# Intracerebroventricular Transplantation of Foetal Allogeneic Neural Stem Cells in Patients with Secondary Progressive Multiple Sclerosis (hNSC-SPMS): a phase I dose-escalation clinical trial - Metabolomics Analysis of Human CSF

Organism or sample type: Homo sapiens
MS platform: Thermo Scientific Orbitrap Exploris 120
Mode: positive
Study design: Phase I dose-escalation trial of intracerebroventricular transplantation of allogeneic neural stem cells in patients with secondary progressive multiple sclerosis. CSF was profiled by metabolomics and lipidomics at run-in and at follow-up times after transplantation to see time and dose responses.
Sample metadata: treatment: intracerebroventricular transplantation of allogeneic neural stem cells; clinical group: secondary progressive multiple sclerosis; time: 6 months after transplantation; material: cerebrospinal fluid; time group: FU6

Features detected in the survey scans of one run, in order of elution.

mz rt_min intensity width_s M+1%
597.1167 2.97 5.9e4 2 -
584.4738 2.97 5.7e4 4 -
794.2069 2.98 1.7e5 3 -
687.1666 2.98 1.2e5 2 -
676.8649 2.98 9.7e4 7 -
688.1678 2.98 8.9e4 2 58
171.1492 2.98 6.1e4 11 -
589.4288 2.98 9.9e4 2 42
145.9792 2.98 6.1e4 9 -
799.1622 2.99 4.5e5 3 61
545.4027 2.99 1.9e5 4 33
795.2056 2.99 1.5e5 5 -
796.2047 2.99 1.4e5 5 44
184.9855 2.99 6.2e4 6 -
429.0887 3.00 2.9e5 2 31
447.0995 3.00 2.2e5 2 35
732.2247 3.00 2.1e5 2 66
725.1227 3.00 2.1e5 2 60
669.1563 3.00 2.0e5 3 -
731.1307 3.00 1.6e5 2 56
540.4475 3.00 1.0e5 4 32
671.1543 3.00 8.1e4 2 35
357.0494 3.00 7.0e4 1 -
790.2484 3.00 5.3e4 5 -
113.0711 3.00 5.2e5 1 -
83.0605 3.00 4.4e5 1 -
124.0871 3.00 4.1e5 1 -
87.0918 3.00 2.5e5 1 -
101.0711 3.00 1.5e5 1 -
703.2143 3.00 1.5e5 7 62
88.0758 3.00 5.9e4 7 -
501.3765 3.01 4.3e5 4 33
297.2901 3.01 1.9e5 1 -
103.9555 3.01 1.5e5 12 -
496.4211 3.01 1.4e5 2 33
410.2796 3.01 5.5e4 1 -
540.8897 3.02 3.3e5 7 -
708.1701 3.02 3.1e5 7 -
702.2141 3.02 2.5e5 7 -
744.8526 3.02 8.8e4 6 -
573.1475 3.02 5.2e4 1 -
457.3502 3.02 8.6e5 2 25
294.9389 3.02 7.0e5 9 -
619.0985 3.02 3.5e5 2 50
98.5122 3.02 1.7e5 23 -
775.1568 3.02 1.6e5 3 69
452.3947 3.02 1.3e5 2 28
135.0029 3.02 1.2e5 7 -
792.2275 3.02 1.0e5 2 63
113.0711 3.02 4.5e5 2 -
124.0870 3.02 3.8e5 2 -
797.1829 3.02 3.2e5 2 58
83.0605 3.02 2.4e5 1 -
270.9777 3.02 1.2e5 9 -
685.1872 3.02 8.5e4 4 57
597.1168 3.02 4.9e4 2 45
408.3685 3.03 1.7e5 2 27
87.0918 3.03 1.7e5 2 -
101.0712 3.03 8.5e4 1 -
165.1135 3.03 5.0e4 2 -
845.1133 3.03 2.8e5 4 67
841.1581 3.03 1.1e5 4 85
150.1277 3.03 5.3e4 22 -
860.1647 3.03 4.9e4 5 -
265.2527 3.04 3.1e5 2 17
455.3345 3.04 1.6e5 2 28
247.2422 3.04 9.2e4 2 -
364.3423 3.04 9.0e4 2 -
563.5514 3.04 7.9e4 1 -
329.1596 3.04 6.6e4 9 -
369.2976 3.04 6.2e5 2 23
695.0966 3.04 9.9e4 3 -
633.4554 3.05 7.8e4 1 -
613.1479 3.05 1.3e5 1 -
861.0737 3.05 1.2e5 2 51
657.1119 3.06 8.2e5 1 48
523.0977 3.06 5.2e5 1 38
114.0735 3.06 4.6e5 2 5
725.0994 3.06 4.3e5 2 63
639.1015 3.06 1.9e5 1 50
579.1061 3.06 1.6e5 4 46
618.1534 3.06 9.7e4 1 48
563.0746 3.06 8.8e4 1 46
475.0036 3.06 7.9e4 1 -
546.1137 3.06 7.5e4 1 58
567.0613 3.06 7.4e4 1 41
325.2714 3.06 7.2e4 5 -
793.0868 3.06 6.5e4 1 -
929.0615 3.06 5.7e4 2 56
507.0663 3.06 5.5e4 1 38
651.1041 3.06 5.4e4 1 58
711.1282 3.06 3.6e5 2 68
840.1577 3.06 1.6e5 4 -
764.1598 3.06 1.5e5 2 55
706.1725 3.06 1.4e5 1 -
589.4291 3.06 1.0e5 2 38
769.1151 3.06 9.1e4 2 57
573.1474 3.06 9.0e4 2 44
375.0636 3.06 5.0e4 2 -
124.0871 3.07 3.6e5 2 -
99.0555 3.07 3.5e5 2 -
374.3030 3.07 9.8e4 1 -
671.1283 3.07 5.7e4 2 41
672.2216 3.07 8.2e4 1 51
665.1194 3.07 6.9e4 1 -
723.3610 3.07 5.5e4 6 -
745.1545 3.08 3.1e5 2 65
545.4028 3.08 1.4e5 2 26
835.1237 3.08 1.4e5 2 66
727.1436 3.08 1.0e5 3 56
126.1027 3.08 8.9e4 2 -
762.1808 3.08 8.1e4 3 -
111.0919 3.08 5.6e4 2 -
799.1625 3.09 6.6e5 3 64
794.2071 3.09 2.9e5 3 73
89.5068 3.09 1.2e5 22 -
141.1023 3.09 6.8e4 13 -
763.1813 3.09 6.6e4 2 45
614.1431 3.09 2.2e5 2 57
770.8514 3.09 1.4e5 5 -
778.2120 3.09 1.1e5 3 73
101.0712 3.09 6.6e4 2 -
97.0762 3.09 5.4e4 2 -
690.1412 3.09 5.2e4 2 71
619.0986 3.10 6.2e5 2 44
110.0202 3.10 4.9e5 22 -
501.3765 3.10 2.3e5 2 25
695.0967 3.10 1.8e5 2 58
743.1748 3.10 5.3e4 3 70
496.4211 3.10 5.1e4 1 -
498.9015 3.10 7.0e5 12 -
294.9390 3.10 6.9e5 12 5
783.1675 3.10 4.2e5 3 65
488.8727 3.10 1.0e5 12 -
608.8773 3.11 2.4e5 11 12
387.1326 3.11 2.4e5 2 23
369.1221 3.11 7.7e4 2 -
556.8602 3.11 7.7e4 11 -
705.4766 3.11 6.5e4 1 46
457.3501 3.11 3.0e5 2 26
308.2948 3.11 2.4e5 1 23
124.0870 3.11 4.0e5 1 -
503.1221 3.11 2.1e5 2 -
515.1024 3.11 1.8e5 2 34
597.1168 3.11 9.2e4 2 38
522.2044 3.12 1.3e5 2 31
567.1159 3.12 1.1e5 2 33
182.9851 3.12 1.0e5 15 -
498.1664 3.12 7.7e4 2 -
237.0802 3.12 6.7e4 2 -
449.1140 3.12 5.2e4 1 -
845.1134 3.12 5.5e5 2 72
399.3946 3.12 4.3e5 2 25
395.3632 3.12 4.2e5 2 23
413.3239 3.12 3.5e5 2 19
212.2009 3.12 3.1e5 2 17
840.1580 3.12 2.9e5 2 72
209.1536 3.12 2.3e5 2 18
244.1907 3.12 2.2e5 2 12
444.3062 3.12 2.1e5 2 20
729.6487 3.12 1.9e5 1 52
208.1696 3.12 1.8e5 1 -
661.4503 3.12 1.5e5 2 39
198.1852 3.12 1.3e5 2 -
250.1777 3.12 1.2e5 2 -
191.1431 3.12 1.1e5 2 -
173.1324 3.12 9.7e4 2 -
580.2814 3.12 9.7e4 2 32
656.4951 3.12 9.5e4 1 35
154.9902 3.12 9.2e4 19 -
392.2926 3.12 9.1e4 2 27
476.2962 3.12 7.1e4 2 -
868.1900 3.12 6.6e4 2 69
209.1773 3.12 6.4e4 2 -
266.1727 3.12 6.3e4 2 -
431.3842 3.12 5.9e4 2 -
319.2996 3.12 5.7e4 2 -
761.6380 3.12 5.3e4 1 -
716.2565 3.12 5.3e4 1 -
427.4260 3.12 5.2e4 1 -
447.0998 3.13 3.7e5 1 34
429.0887 3.13 2.3e5 2 34
83.0605 3.13 2.0e5 2 -
218.9197 3.13 8.6e4 14 -
88.1122 3.13 6.9e4 22 -
105.9537 3.13 5.8e4 13 -
111.0204 3.13 1.2e5 19 -
469.0815 3.13 1.1e5 2 29
537.0690 3.13 6.0e4 1 -
906.8262 3.13 5.8e4 5 -
116.1435 3.13 5.0e4 12 -
420.8851 3.14 1.4e5 11 -
404.3500 3.14 8.7e4 2 -
523.3221 3.14 5.7e4 2 -
692.8350 3.14 5.3e4 6 -
369.2976 3.14 3.0e5 2 22
617.4240 3.14 2.9e5 2 34
612.4685 3.14 1.3e5 2 42
859.1646 3.15 2.3e5 2 81
573.3977 3.15 7.8e5 2 27
709.1487 3.15 3.4e5 2 66
709.1680 3.15 2.0e5 7 40
568.4423 3.15 1.8e5 2 37
587.4131 3.15 6.8e4 1 -
723.1643 3.15 6.0e4 2 56
857.1849 3.15 5.8e4 4 -
854.2086 3.15 5.7e4 2 -
858.1839 3.15 5.1e4 3 -
552.1972 3.16 2.2e5 3 35
557.1525 3.16 1.1e5 3 43
905.0799 3.16 5.0e4 2 71
524.4160 3.17 2.3e5 2 30
627.1193 3.17 1.1e5 5 52
575.1057 3.17 5.6e4 11 53
698.4998 3.17 5.5e4 3 46
581.1144 3.17 5.3e4 2 39
521.2037 3.17 6.5e5 2 33
675.4236 3.17 2.4e5 3 44
543.3871 3.17 1.0e5 2 27
670.4684 3.17 9.2e4 3 52
763.0838 3.17 7.6e4 2 63
480.3897 3.18 1.4e5 2 37
126.1027 3.18 9.8e4 4 -
402.3344 3.18 9.2e4 2 27
111.0919 3.18 6.8e4 5 -
226.1802 3.18 3.1e5 2 12
614.1431 3.18 3.0e5 2 46
781.1883 3.18 2.2e5 5 74
597.1168 3.18 9.7e4 2 47
250.1777 3.18 8.8e4 2 -
776.2328 3.18 6.5e4 5 62
408.3086 3.19 8.1e5 2 22
228.1958 3.19 5.1e5 2 13
244.1908 3.19 3.1e5 2 13
499.3608 3.19 1.8e5 2 32
436.3634 3.19 1.4e5 2 28
209.1536 3.19 9.2e4 1 -
198.1852 3.19 5.7e4 1 -
455.3345 3.20 3.4e5 2 26
571.1680 3.20 2.8e5 2 42
397.2925 3.20 4.3e5 2 22
352.8976 3.20 1.3e5 11 -
499.9050 3.20 5.7e4 12 -
838.8387 3.20 1.4e5 5 19
649.1456 3.20 6.3e4 2 55
411.3082 3.21 1.3e5 2 30
917.1530 3.21 1.1e5 4 -
163.0978 3.21 8.9e4 7 -
702.8640 3.22 2.8e5 6 12
634.8765 3.22 2.5e5 12 -
472.9021 3.22 2.2e5 12 -
912.1978 3.22 1.4e5 3 78
783.1667 3.22 8.6e4 2 54
676.8647 3.22 7.6e4 6 -
624.8476 3.22 5.7e4 11 -
566.8889 3.22 4.4e5 12 9
540.8897 3.22 2.9e5 12 -
635.0726 3.22 1.8e5 1 47
918.1537 3.22 9.5e4 4 91
744.8524 3.22 7.8e4 5 -
906.8263 3.22 6.7e4 5 -
642.1754 3.23 9.5e4 2 41
363.9298 3.23 8.3e4 12 -
334.3106 3.23 3.4e5 2 28
354.3367 3.23 1.1e5 1 20
431.9173 3.23 9.9e4 12 -
597.1168 3.23 5.8e4 3 -
107.0606 3.24 8.1e4 3 -
663.1403 3.24 7.2e4 2 43
101.0348 3.24 5.4e4 3 -
579.1060 3.24 5.3e4 3 53
99.0555 3.24 6.2e5 2 -
124.0871 3.24 5.9e5 1 -
113.0711 3.24 5.9e5 1 -
85.0762 3.24 4.7e5 2 -
83.0605 3.24 3.2e5 1 -
123.0793 3.24 2.0e5 3 -
128.1183 3.24 1.6e5 6 -
140.0819 3.24 1.4e5 3 -
521.2037 3.24 1.3e5 1 32
87.0918 3.24 1.1e5 2 -
845.1128 3.24 8.5e4 2 78
101.0712 3.24 8.2e4 2 -
110.0715 3.24 7.5e4 2 -
97.0762 3.24 7.2e4 4 -
95.0605 3.24 5.7e4 2 -
125.0711 3.24 5.6e4 2 -
467.3346 3.24 5.3e4 1 -
112.0871 3.24 5.1e4 6 -
122.0714 3.24 5.0e4 6 -
859.1651 3.25 2.1e5 2 71
800.1631 3.25 9.6e4 2 70
709.1484 3.25 7.7e4 2 -
710.1487 3.25 5.8e4 2 57
248.1476 3.25 6.7e4 2 -
341.3051 3.26 7.1e5 2 22
140.0683 3.26 1.3e5 2 -
935.1632 3.26 6.4e4 2 79
703.1173 3.26 3.3e5 2 53
639.1013 3.26 1.5e5 2 53
725.0993 3.26 1.1e5 2 48
479.3710 3.26 7.9e4 2 42
635.1301 3.27 8.9e5 2 49
630.1746 3.27 5.4e5 2 49
657.1129 3.27 1.8e5 2 49
717.0790 3.27 7.4e4 2 70
672.4352 3.27 5.8e4 2 70
763.0841 3.27 3.9e5 2 57
655.1045 3.27 1.3e5 2 50
785.0659 3.27 1.0e5 2 59
778.2119 3.27 7.9e4 2 69
718.1730 3.27 6.4e4 1 48
783.1674 3.28 3.7e5 2 58
124.0870 3.28 3.4e5 1 -
83.0605 3.28 2.2e5 2 -
334.3105 3.28 2.2e5 2 22
103.9556 3.28 9.2e4 2 -
663.1400 3.28 8.6e4 1 -
650.4212 3.28 8.4e4 2 88
101.0711 3.28 6.5e4 1 -
715.1539 3.28 5.2e4 2 50
664.2860 3.29 3.4e5 2 52
676.8648 3.29 6.1e4 1 -
932.2059 3.29 5.8e4 2 65
114.0735 3.29 5.6e4 3 -
775.1565 3.29 7.2e4 1 -
667.1768 3.29 6.1e4 2 -
647.9446 3.29 5.4e4 1 68
692.8354 3.29 5.1e4 2 -
847.1117 3.29 6.6e4 1 -
906.8258 3.29 5.3e4 1 -
618.1194 3.30 1.9e5 2 -
845.1132 3.30 1.1e5 1 -
382.0448 3.30 7.6e4 1 -
628.4094 3.30 7.1e4 1 -
79.0291 3.30 1.3e5 1 -
299.0617 3.31 3.7e5 3 -
772.1234 3.31 1.4e5 2 -
158.0964 3.31 1.2e5 16 -
248.0590 3.31 7.3e5 3 -
704.1360 3.31 6.5e5 3 50
617.1195 3.31 5.5e5 3 -
614.1657 3.31 4.7e5 3 -
357.0670 3.31 4.0e5 3 -
579.1236 3.31 3.4e5 2 44
264.0903 3.31 3.0e5 2 -
281.0517 3.31 2.1e5 3 -
375.0952 3.31 1.6e5 3 -
359.0287 3.31 1.3e5 3 -
158.6620 3.31 7.9e4 2 -
769.1255 3.32 6.0e5 3 -
650.1252 3.32 6.0e5 3 -
618.1279 3.32 5.4e5 2 61
167.0554 3.32 3.5e5 2 -
652.1228 3.32 2.6e5 3 -
691.1097 3.32 2.4e5 2 53
158.4126 3.32 1.6e5 3 -
249.0585 3.32 1.4e5 3 -
297.0825 3.32 7.7e5 3 -
207.0323 3.32 2.1e5 2 -
149.0449 3.32 1.7e5 2 -
449.1145 3.32 1.5e5 2 -
597.1359 3.32 1.3e5 3 -
225.0428 3.32 1.3e5 2 -
299.0795 3.32 1.2e5 3 -
389.1119 3.33 9.1e5 2 25
429.0890 3.33 3.2e5 2 -
322.0778 3.33 1.9e5 3 -
621.1251 3.33 1.3e5 2 -
241.0743 3.33 8.4e5 3 -
651.1223 3.33 5.3e5 4 -
640.1444 3.33 3.5e5 2 -
87.0918 3.33 3.2e5 2 -
654.2107 3.33 3.0e5 3 -
308.0256 3.33 2.8e5 3 -
298.0820 3.33 2.0e5 2 -
622.0962 3.33 1.5e5 2 -
69.0447 3.33 1.5e5 4 -
356.0693 3.33 5.6e5 3 -
770.1263 3.33 3.4e5 3 68
615.1647 3.33 2.4e5 3 -
80.0370 3.33 2.3e5 7 -
520.1393 3.34 1.8e5 2 -
114.0735 3.34 3.3e5 2 -
584.3816 3.34 9.1e4 2 -
912.1977 3.35 2.9e5 1 80
595.1379 3.35 2.6e5 4 -
447.0996 3.35 2.0e5 2 -
627.1192 3.35 2.0e5 1 -
556.1728 3.35 2.0e5 2 -
537.1497 3.35 1.7e5 2 -
515.3919 3.35 1.1e5 1 -
653.1234 3.35 1.1e5 1 -
503.1077 3.35 8.6e4 1 -
669.1748 3.35 8.5e4 2 -
702.2140 3.35 4.8e5 2 58
102.1279 3.35 2.7e5 26 -
775.1567 3.35 2.1e5 1 72
667.1769 3.35 1.8e5 3 -
917.1529 3.35 1.7e5 2 69
